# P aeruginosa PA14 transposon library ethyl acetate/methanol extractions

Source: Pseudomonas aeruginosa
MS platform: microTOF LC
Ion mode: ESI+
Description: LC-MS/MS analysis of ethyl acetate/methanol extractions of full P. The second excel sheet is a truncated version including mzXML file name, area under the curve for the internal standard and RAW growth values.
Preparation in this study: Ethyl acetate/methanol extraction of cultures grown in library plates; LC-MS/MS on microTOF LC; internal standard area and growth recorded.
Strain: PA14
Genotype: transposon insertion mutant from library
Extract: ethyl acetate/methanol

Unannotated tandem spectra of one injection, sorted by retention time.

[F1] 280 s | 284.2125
(128.0466, 4%)
(132.0516, 4%)
(144.0461, 8%)
(146.0588, 25%)
(147.0682, 15%)
(158.0619, 8%)
(159.0712, 22%)
(172.0754, 23%)
(174.0493, 20%)
(175.0639, 83%)
(183.0678, 4%)
(184.0735, 45%)
(185.0850, 27%)
(186.0574, 100%)
(187.0558, 14%)
(188.0715, 49%)
(189.0761, 10%)
(198.0939, 24%)
(200.0728, 17%)
(202.0907, 23%)
(212.1115, 6%)
(214.1220, 5%)

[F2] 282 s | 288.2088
(130.0679, 4%)
(146.0625, 7%)
(147.0687, 13%)
(158.0627, 7%)
(159.0703, 100%)
(160.0737, 13%)
(162.0578, 27%)
(172.0780, 22%)
(173.0850, 6%)
(175.0655, 67%)
(176.0693, 17%)
(186.0891, 31%)
(188.0716, 18%)
(270.1869, 6%)
(286.1898, 19%)

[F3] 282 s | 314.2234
(132.0443, 12%)
(134.0587, 15%)
(146.0558, 13%)
(147.0712, 11%)
(158.0622, 24%)
(159.0694, 52%)
(162.0484, 18%)
(172.0759, 54%)
(174.0524, 11%)
(175.0645, 53%)
(176.0732, 25%)
(183.0630, 14%)
(184.0800, 100%)
(185.0835, 19%)
(186.0814, 30%)
(191.0038, 14%)
(196.0793, 19%)
(197.0809, 12%)
(198.0909, 35%)
(212.1042, 12%)
(225.0401, 15%)
(225.1125, 14%)
(244.1745, 23%)
(254.1542, 14%)
(273.0414, 14%)
(284.2125, 17%)
(296.1996, 20%)
(312.2048, 22%)

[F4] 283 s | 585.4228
(159.0682, 8%)
(244.1674, 4%)
(273.0835, 5%)
(286.2039, 4%)
(288.1982, 33%)
(296.1964, 8%)
(297.2037, 5%)
(298.2189, 100%)
(299.2200, 23%)
(300.1978, 6%)
(310.1832, 5%)

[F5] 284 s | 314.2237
(146.0557, 13%)
(158.0629, 27%)
(159.0700, 100%)
(160.0733, 19%)
(162.0566, 37%)
(172.0780, 46%)
(174.0547, 19%)
(175.0644, 29%)
(176.0724, 15%)
(183.0714, 9%)
(184.0800, 66%)
(185.0865, 16%)
(186.0935, 18%)
(188.0665, 18%)
(189.0753, 9%)
(196.0760, 15%)
(197.0853, 8%)
(198.0922, 33%)
(202.0877, 7%)
(212.1040, 9%)
(216.1027, 16%)
(224.1154, 10%)
(225.0479, 9%)
(225.1140, 19%)
(230.1192, 8%)
(296.2051, 19%)
(297.2060, 8%)
(312.2019, 9%)

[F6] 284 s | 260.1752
(92.0670, 10%)
(119.0781, 12%)
(133.0567, 11%)
(146.0604, 10%)
(147.0648, 32%)
(158.0646, 7%)
(160.0743, 8%)
(162.0562, 7%)
(168.0832, 7%)
(172.0815, 8%)
(175.0622, 100%)
(176.0630, 15%)
(186.0587, 9%)
(188.0719, 35%)
(189.0703, 29%)
(190.0824, 19%)
(200.1034, 10%)
(230.1319, 12%)
(258.1497, 17%)

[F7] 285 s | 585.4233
(159.0759, 7%)
(172.0815, 10%)
(175.1132, 7%)
(256.2039, 6%)
(285.1583, 9%)
(288.1883, 24%)
(296.2000, 18%)
(298.0118, 7%)
(298.1219, 9%)
(298.2178, 100%)
(298.9809, 10%)
(299.0880, 5%)
(299.2180, 34%)
(307.1477, 10%)
(314.2182, 8%)
(329.0976, 7%)
(371.2007, 11%)
(387.1671, 10%)
(454.1942, 14%)

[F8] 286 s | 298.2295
(145.0558, 5%)
(158.0617, 5%)
(159.0696, 100%)
(160.0724, 15%)
(172.0769, 72%)
(173.0820, 17%)
(183.0690, 7%)
(184.0771, 10%)
(185.0839, 5%)
(186.0927, 11%)
(196.0770, 5%)
(198.0917, 8%)
(199.0966, 5%)
(210.0942, 8%)
(224.1024, 5%)
(296.2024, 36%)

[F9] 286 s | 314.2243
(132.0440, 7%)
(142.0637, 7%)
(146.0621, 10%)
(158.0611, 28%)
(159.0684, 100%)
(160.0733, 20%)
(162.0545, 30%)
(172.0757, 54%)
(173.0821, 12%)
(174.0554, 14%)
(175.0651, 12%)
(176.0746, 10%)
(183.0669, 7%)
(184.0752, 32%)
(185.0813, 9%)
(188.0711, 21%)
(196.0795, 10%)
(198.0936, 12%)
(200.1033, 11%)
(202.0847, 12%)
(210.0899, 11%)
(212.1080, 16%)
(216.1031, 9%)
(224.1091, 10%)
(225.1121, 6%)
(230.1206, 7%)
(296.2020, 24%)
(297.2083, 6%)

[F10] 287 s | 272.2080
(105.0375, 40%)
(117.0628, 22%)
(147.0679, 21%)
(159.0677, 93%)
(160.0626, 32%)
(168.0832, 56%)
(172.0732, 29%)
(173.0780, 58%)
(175.0642, 100%)
(183.1661, 22%)
(184.0761, 53%)
(185.0885, 48%)
(186.0848, 32%)
(188.0813, 27%)
(202.0920, 28%)
(270.1810, 69%)
(270.2932, 15%)

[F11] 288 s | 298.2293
(158.0606, 4%)
(159.0703, 100%)
(160.0739, 15%)
(172.0782, 84%)
(173.0833, 22%)
(184.0754, 5%)
(186.0931, 10%)
(198.0941, 7%)
(296.2036, 11%)

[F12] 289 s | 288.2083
(146.0626, 14%)
(147.0692, 14%)
(159.0671, 4%)
(174.0574, 5%)
(175.0650, 100%)
(176.0681, 14%)
(186.0569, 20%)
(188.0719, 33%)
(189.0777, 10%)
(286.1881, 32%)

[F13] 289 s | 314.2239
(130.0668, 10%)
(146.0640, 23%)
(158.0617, 26%)
(159.0685, 100%)
(160.0746, 42%)
(162.0563, 26%)
(172.0759, 100%)
(173.0810, 23%)
(174.0548, 16%)
(175.0625, 34%)
(176.0702, 36%)
(184.0776, 74%)
(185.0830, 28%)
(186.0867, 17%)
(188.0704, 26%)
(196.0803, 14%)
(198.0914, 44%)
(199.0991, 12%)
(200.1038, 18%)
(210.0917, 27%)
(212.1092, 24%)
(216.1065, 12%)
(224.1076, 17%)
(230.1210, 11%)
(238.1197, 16%)
(296.2005, 28%)
(297.2066, 14%)
(312.1938, 27%)

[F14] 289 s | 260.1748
(147.0648, 33%)
(158.0569, 15%)
(159.0681, 12%)
(174.0608, 19%)
(175.0656, 100%)
(176.0709, 23%)
(188.0718, 9%)
(200.0677, 26%)
(202.0833, 18%)
(258.1393, 33%)

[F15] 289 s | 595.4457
(159.0724, 5%)
(172.0759, 7%)
(173.0867, 5%)
(296.2050, 11%)
(298.2182, 100%)
(299.2207, 20%)
(300.2238, 6%)
(314.2263, 5%)

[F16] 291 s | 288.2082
(146.0630, 10%)
(147.0676, 16%)
(159.0681, 4%)
(175.0647, 100%)
(176.0675, 11%)
(186.0568, 27%)
(188.0721, 26%)
(189.0766, 10%)
(202.0857, 6%)
(286.1884, 28%)

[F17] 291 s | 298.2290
(145.0547, 7%)
(158.0618, 6%)
(159.0693, 100%)
(160.0754, 11%)
(172.0775, 87%)
(173.0836, 22%)
(177.0401, 4%)
(183.0678, 6%)
(184.0754, 14%)
(185.0859, 9%)
(186.0916, 13%)
(196.0781, 7%)
(198.0929, 18%)
(200.1050, 5%)
(210.0919, 20%)
(211.0984, 9%)
(224.1052, 4%)
(225.1165, 4%)
(296.2036, 49%)

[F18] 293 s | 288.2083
(146.0632, 13%)
(147.0706, 14%)
(159.0683, 8%)
(174.0560, 5%)
(175.0646, 100%)
(176.0688, 10%)
(186.0567, 34%)
(187.0607, 7%)
(188.0711, 24%)
(189.0794, 9%)
(202.0913, 4%)
(286.1910, 38%)

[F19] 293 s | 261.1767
(146.0620, 21%)
(147.0835, 7%)
(162.0645, 7%)
(174.0788, 8%)
(175.0621, 100%)
(176.0691, 4%)
(188.0718, 16%)
(189.0577, 9%)
(261.1772, 8%)

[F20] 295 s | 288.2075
(146.0623, 13%)
(147.0683, 9%)
(174.0564, 5%)
(175.0634, 75%)
(176.0681, 7%)
(186.0570, 65%)
(187.0571, 7%)
(188.0714, 25%)
(189.0746, 6%)
(200.0750, 5%)
(202.0853, 10%)
(286.1824, 100%)

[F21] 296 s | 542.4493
(117.0698, 8%)
(173.1621, 6%)
(188.0816, 9%)
(255.2397, 18%)
(269.2055, 7%)
(286.1809, 100%)
(287.1859, 9%)
(288.1963, 66%)
(289.2032, 7%)
(307.1371, 5%)
(311.1830, 8%)
(344.9766, 10%)
(399.1744, 6%)

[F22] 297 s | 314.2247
(130.0680, 11%)
(144.0462, 6%)
(146.0632, 19%)
(147.0668, 10%)
(158.0624, 24%)
(159.0699, 100%)
(160.0743, 25%)
(162.0563, 33%)
(172.0782, 71%)
(173.0811, 20%)
(174.0555, 17%)
(175.0640, 96%)
(176.0707, 21%)
(183.0660, 12%)
(184.0757, 28%)
(185.0869, 12%)
(186.0888, 9%)
(188.0725, 52%)
(196.0779, 10%)
(197.0859, 6%)
(198.0923, 21%)
(199.0968, 10%)
(200.1031, 16%)
(202.0912, 7%)
(216.1055, 14%)
(230.1222, 7%)
(296.2012, 25%)
(312.2338, 52%)

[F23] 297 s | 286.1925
(146.0620, 13%)
(147.0693, 10%)
(174.0561, 4%)
(175.0647, 65%)
(176.0707, 6%)
(186.0575, 100%)
(187.0580, 9%)
(188.0732, 19%)
(200.0713, 11%)
(201.0789, 8%)
(202.0876, 11%)

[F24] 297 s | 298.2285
(78.0479, 6%)
(92.0673, 7%)
(146.0610, 8%)
(156.0840, 7%)
(158.0625, 12%)
(159.0705, 86%)
(160.0730, 9%)
(168.0753, 8%)
(169.0851, 7%)
(172.0790, 65%)
(173.0757, 13%)
(175.0716, 7%)
(177.0506, 7%)
(183.0680, 13%)
(184.0769, 100%)
(185.0868, 67%)
(186.0956, 38%)
(187.0953, 6%)
(188.0993, 7%)
(198.0942, 26%)
(200.1093, 7%)
(201.1098, 7%)
(210.0941, 8%)
(212.1149, 8%)
(214.1185, 13%)
(225.1127, 7%)
(268.1764, 6%)
(296.2026, 59%)

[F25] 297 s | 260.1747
(104.0537, 20%)
(127.0534, 13%)
(147.0669, 44%)
(175.0645, 100%)
(176.0725, 33%)
(178.0784, 15%)
(186.0583, 28%)
(188.0731, 33%)
(201.1152, 15%)
(202.0926, 18%)
(257.3180, 18%)
(258.1571, 20%)

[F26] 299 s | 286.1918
(146.0601, 8%)
(147.0681, 7%)
(174.0558, 7%)
(175.0639, 51%)
(176.0696, 7%)
(186.0573, 100%)
(187.0583, 9%)
(188.0713, 16%)
(189.0798, 5%)
(200.0735, 7%)
(202.0856, 9%)

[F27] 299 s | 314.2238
(146.0643, 26%)
(147.0685, 22%)
(158.0656, 18%)
(159.0712, 53%)
(160.0765, 16%)
(162.0627, 8%)
(170.0976, 9%)
(172.0761, 49%)
(173.0779, 13%)
(174.0563, 22%)
(175.0657, 100%)
(176.0674, 11%)
(184.0759, 31%)
(185.0853, 15%)
(186.0676, 18%)
(188.0691, 68%)
(189.0778, 37%)
(198.0922, 62%)
(199.0952, 8%)
(200.0762, 28%)
(202.0833, 9%)
(212.1093, 15%)
(216.1011, 9%)
(226.1236, 8%)
(240.1458, 8%)
(272.1976, 14%)
(296.1989, 16%)
(312.2313, 70%)

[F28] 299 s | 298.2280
(130.0668, 7%)
(159.0687, 100%)
(160.0733, 19%)
(168.0822, 12%)
(169.0850, 5%)
(172.0792, 44%)
(173.0872, 6%)
(183.0702, 7%)
(184.0762, 85%)
(185.0841, 59%)
(186.0853, 23%)
(188.0729, 5%)
(196.0764, 11%)
(198.0921, 16%)
(200.1073, 6%)
(210.0953, 7%)
(211.0923, 7%)
(212.1094, 5%)
(296.2015, 16%)

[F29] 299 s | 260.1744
(146.0694, 10%)
(147.0719, 14%)
(148.0670, 7%)
(174.0560, 12%)
(175.0630, 100%)
(177.0759, 11%)
(186.0541, 24%)
(188.0625, 22%)
(189.0795, 7%)
(257.3076, 12%)
(258.1636, 9%)

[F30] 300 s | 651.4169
(71.0499, 7%)
(83.0525, 6%)
(85.0156, 4%)
(108.8606, 5%)
(111.0500, 6%)
(129.0560, 5%)
(135.1185, 12%)
(153.0547, 7%)
(153.1287, 100%)
(154.1273, 9%)
(171.0613, 8%)
(171.1395, 69%)
(172.1445, 10%)
(189.1526, 7%)
(239.0884, 9%)
(275.1201, 7%)
(293.1286, 8%)
(299.1800, 5%)

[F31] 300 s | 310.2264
(120.0471, 13%)
(146.0650, 16%)
(158.0729, 12%)
(159.0704, 60%)
(160.0847, 11%)
(172.0803, 100%)
(174.0524, 10%)
(175.0648, 30%)
(182.0984, 11%)
(183.0630, 11%)
(184.0734, 25%)
(185.0840, 16%)
(186.0943, 69%)
(187.8253, 9%)
(195.1398, 12%)
(196.0801, 11%)
(197.0992, 9%)
(198.1023, 12%)
(199.1132, 8%)
(201.0788, 11%)
(210.0944, 19%)
(212.1177, 11%)
(224.1190, 14%)
(226.0891, 12%)
(240.1009, 11%)
(245.0447, 9%)
(256.1739, 11%)
(310.2232, 35%)

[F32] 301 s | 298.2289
(159.0693, 100%)
(160.0723, 13%)
(168.0798, 10%)
(172.0764, 64%)
(173.0785, 8%)
(184.0767, 92%)
(185.0846, 69%)
(186.0897, 30%)
(198.0937, 12%)
(199.0958, 5%)
(210.0953, 6%)
(212.1085, 5%)
(296.1999, 7%)

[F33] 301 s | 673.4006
(153.0563, 6%)
(153.1232, 8%)
(172.0564, 5%)
(187.0685, 8%)
(211.1313, 22%)
(288.1800, 8%)
(301.2445, 5%)
(315.1032, 94%)
(316.1068, 11%)
(317.1021, 7%)
(333.1169, 14%)
(349.0843, 6%)
(357.1917, 21%)
(358.1852, 9%)
(359.1959, 5%)
(370.0034, 6%)
(378.8963, 6%)
(381.2625, 100%)
(382.2682, 20%)
(409.1815, 7%)
(414.2255, 6%)
(421.1951, 7%)
(433.1834, 5%)
(503.2506, 24%)
(504.2637, 6%)
(527.3188, 36%)
(528.3316, 11%)
(537.1531, 10%)

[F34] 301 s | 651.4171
(76.0505, 5%)
(85.0331, 6%)
(95.0818, 4%)
(96.0850, 4%)
(101.0585, 5%)
(111.0489, 9%)
(135.1185, 21%)
(153.0561, 5%)
(153.1279, 89%)
(154.1324, 16%)
(171.1398, 100%)
(172.1416, 9%)
(189.1496, 13%)
(201.0783, 5%)
(213.0744, 7%)
(239.0939, 6%)
(257.0963, 7%)
(275.1119, 12%)
(359.2684, 4%)

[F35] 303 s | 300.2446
(159.0699, 55%)
(160.0732, 9%)
(168.0827, 7%)
(172.0773, 44%)
(173.0814, 11%)
(184.0768, 41%)
(185.0833, 22%)
(186.0914, 12%)
(198.0920, 5%)
(298.2186, 100%)

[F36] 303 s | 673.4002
(153.1275, 7%)
(161.0842, 7%)
(169.0434, 7%)
(195.0773, 5%)
(211.1356, 34%)
(314.1244, 8%)
(315.1112, 89%)
(316.1090, 15%)
(329.1211, 6%)
(331.1479, 6%)
(333.1072, 6%)
(349.1562, 7%)
(357.1905, 8%)
(358.2065, 5%)
(381.2621, 100%)
(381.3824, 11%)
(382.2774, 12%)
(383.3767, 6%)
(413.1760, 6%)
(447.1718, 7%)
(503.2509, 34%)
(504.2498, 10%)
(505.2759, 6%)
(505.9190, 6%)
(527.3223, 38%)
(528.3104, 11%)
(529.3435, 6%)
(554.6224, 5%)

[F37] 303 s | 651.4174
(71.0499, 7%)
(85.0332, 8%)
(109.1050, 8%)
(135.1186, 21%)
(147.0669, 9%)
(153.0564, 8%)
(153.1298, 48%)
(154.1292, 11%)
(171.1398, 100%)
(189.1525, 10%)
(195.0684, 5%)
(239.0954, 10%)
(293.1248, 5%)

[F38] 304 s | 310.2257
(93.0728, 7%)
(146.0619, 9%)
(159.0679, 100%)
(160.0789, 13%)
(167.0768, 7%)
(172.0763, 71%)
(173.0870, 20%)
(175.0657, 11%)
(176.0763, 8%)
(184.0762, 34%)
(185.1058, 6%)
(186.0892, 23%)
(187.0788, 6%)
(188.0705, 7%)
(191.1094, 8%)
(194.0726, 8%)
(196.0688, 19%)
(198.1005, 6%)
(199.0861, 6%)
(202.0978, 7%)
(210.0953, 8%)
(212.1101, 14%)
(227.1251, 6%)
(228.1319, 9%)
(237.1076, 7%)
(238.1097, 6%)
(241.1454, 7%)
(293.1842, 7%)

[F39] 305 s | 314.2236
(133.0589, 5%)
(142.0639, 5%)
(146.0611, 24%)
(147.0632, 5%)
(158.0619, 8%)
(159.0692, 96%)
(160.0769, 21%)
(162.0537, 11%)
(171.0668, 5%)
(172.0760, 52%)
(174.0559, 16%)
(175.0629, 100%)
(176.0696, 16%)
(183.0760, 5%)
(184.0759, 27%)
(185.0811, 11%)
(186.0745, 7%)
(187.0866, 5%)
(188.0710, 59%)
(189.0782, 11%)
(198.0921, 27%)
(199.0919, 9%)
(200.0744, 5%)
(202.0925, 6%)
(210.0895, 4%)
(212.1050, 5%)
(244.1375, 5%)
(312.2319, 76%)

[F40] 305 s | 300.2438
(159.0692, 44%)
(160.0726, 5%)
(168.0830, 8%)
(172.0771, 26%)
(173.0829, 7%)
(184.0764, 35%)
(185.0827, 16%)
(186.0925, 10%)
(198.0876, 4%)
(298.2176, 100%)

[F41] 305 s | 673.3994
(70.0649, 5%)
(153.0567, 6%)
(167.0110, 6%)
(169.0474, 14%)
(171.1383, 6%)
(211.1303, 25%)
(239.0058, 8%)
(315.1064, 95%)
(316.1104, 17%)
(317.1142, 5%)
(333.1138, 23%)
(334.1160, 5%)
(345.1779, 5%)
(353.2538, 6%)
(356.1469, 4%)
(357.1846, 15%)
(373.1374, 5%)
(381.2622, 100%)
(382.2657, 42%)
(400.2704, 4%)
(409.1696, 5%)
(415.2779, 5%)
(503.2496, 51%)
(504.2502, 13%)
(527.3214, 51%)
(528.3177, 12%)
(537.2134, 5%)
(610.6409, 8%)

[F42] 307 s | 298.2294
(159.0697, 90%)
(160.0765, 8%)
(168.0820, 11%)
(172.0778, 57%)
(173.0822, 12%)
(184.0771, 100%)
(185.0840, 79%)
(186.0903, 25%)
(198.0945, 9%)

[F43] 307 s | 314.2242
(120.0539, 7%)
(144.0509, 9%)
(146.0613, 18%)
(147.0656, 20%)
(156.0836, 8%)
(158.0567, 29%)
(159.0691, 100%)
(160.0757, 21%)
(162.0556, 37%)
(172.0777, 34%)
(173.0765, 10%)
(174.0552, 30%)
(175.0656, 84%)
(176.0678, 14%)
(183.0650, 10%)
(184.0744, 30%)
(186.0615, 42%)
(188.0723, 62%)
(189.0730, 25%)
(198.0939, 39%)
(200.0707, 16%)
(201.1103, 8%)
(202.0890, 14%)
(212.0995, 9%)
(226.1221, 10%)
(245.1042, 8%)
(298.2227, 14%)
(312.2279, 44%)

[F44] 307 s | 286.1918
(129.0582, 5%)
(146.0617, 22%)
(147.0651, 15%)
(154.1308, 5%)
(174.0551, 7%)
(175.0636, 100%)
(176.0697, 9%)
(177.0417, 5%)
(184.0731, 8%)
(186.0559, 87%)
(187.0628, 16%)
(188.0731, 23%)
(189.0772, 7%)
(200.0710, 10%)
(201.0797, 15%)
(202.0859, 13%)
(214.0973, 6%)
(216.1093, 5%)
(228.1059, 8%)
(256.1225, 4%)

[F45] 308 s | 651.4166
(85.0297, 5%)
(97.0622, 4%)
(107.0899, 4%)
(111.0566, 6%)
(129.0575, 8%)
(135.1171, 31%)
(153.1282, 100%)
(154.1328, 5%)
(171.1369, 47%)
(172.1429, 12%)
(189.1518, 7%)
(201.0775, 5%)
(239.0920, 10%)
(240.1006, 6%)
(257.1044, 6%)
(275.1110, 9%)
(293.1228, 7%)

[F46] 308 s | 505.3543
(94.0715, 6%)
(95.0819, 6%)
(97.0622, 7%)
(109.1067, 6%)
(111.0795, 7%)
(129.0944, 5%)
(135.1205, 39%)
(143.1141, 7%)
(153.1285, 100%)
(154.1410, 8%)
(163.1454, 7%)
(171.1384, 31%)
(172.1614, 6%)
(174.0690, 4%)
(190.0446, 4%)
(209.0650, 8%)
(226.1079, 5%)
(250.1797, 6%)
(401.3419, 6%)
(433.1838, 5%)
(437.1862, 8%)

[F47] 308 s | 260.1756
(161.1003, 12%)
(174.1026, 13%)
(175.0634, 100%)
(188.0726, 17%)
(189.0792, 20%)
(190.0885, 12%)
(258.1565, 14%)

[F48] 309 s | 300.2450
(159.0709, 81%)
(160.0725, 11%)
(168.0834, 5%)
(172.0773, 46%)
(173.0821, 8%)
(184.0775, 29%)
(185.0823, 20%)
(186.0898, 9%)
(298.2183, 100%)

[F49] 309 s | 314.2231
(91.0546, 11%)
(146.0582, 26%)
(148.1133, 9%)
(158.0615, 17%)
(159.0717, 61%)
(160.0664, 10%)
(162.0566, 52%)
(171.0714, 9%)
(172.0764, 93%)
(174.0562, 22%)
(175.0634, 100%)
(176.0677, 15%)
(183.0640, 11%)
(184.0776, 32%)
(186.0876, 64%)
(187.0651, 11%)
(188.0736, 83%)
(189.0756, 14%)
(198.0923, 56%)
(199.0706, 18%)
(200.1010, 20%)
(202.0891, 19%)
(203.0992, 9%)
(214.1298, 15%)
(226.1144, 12%)
(268.1753, 19%)
(298.2172, 14%)
(312.2207, 16%)

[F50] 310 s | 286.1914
(145.0881, 5%)
(146.0620, 4%)
(147.0668, 15%)
(174.0567, 5%)
(175.0648, 46%)
(176.0677, 6%)
(186.0559, 100%)
(187.0589, 17%)
(188.0717, 28%)
(189.0750, 8%)
(200.0683, 5%)
(201.0767, 8%)
(202.0833, 5%)
(203.0901, 5%)
(216.0942, 5%)
(258.1872, 4%)

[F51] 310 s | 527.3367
(71.0552, 7%)
(135.1159, 7%)
(170.0475, 5%)
(171.0631, 4%)
(187.0513, 6%)
(211.1310, 42%)
(212.1301, 9%)
(218.9295, 5%)
(229.1371, 8%)
(270.1882, 5%)
(272.1674, 7%)
(300.2315, 5%)
(308.1877, 5%)
(318.0793, 8%)
(327.8271, 4%)
(357.1877, 54%)
(358.1962, 13%)
(359.1962, 11%)
(381.2603, 100%)
(382.2571, 16%)
(383.2666, 6%)
(385.1632, 5%)
(409.1561, 6%)
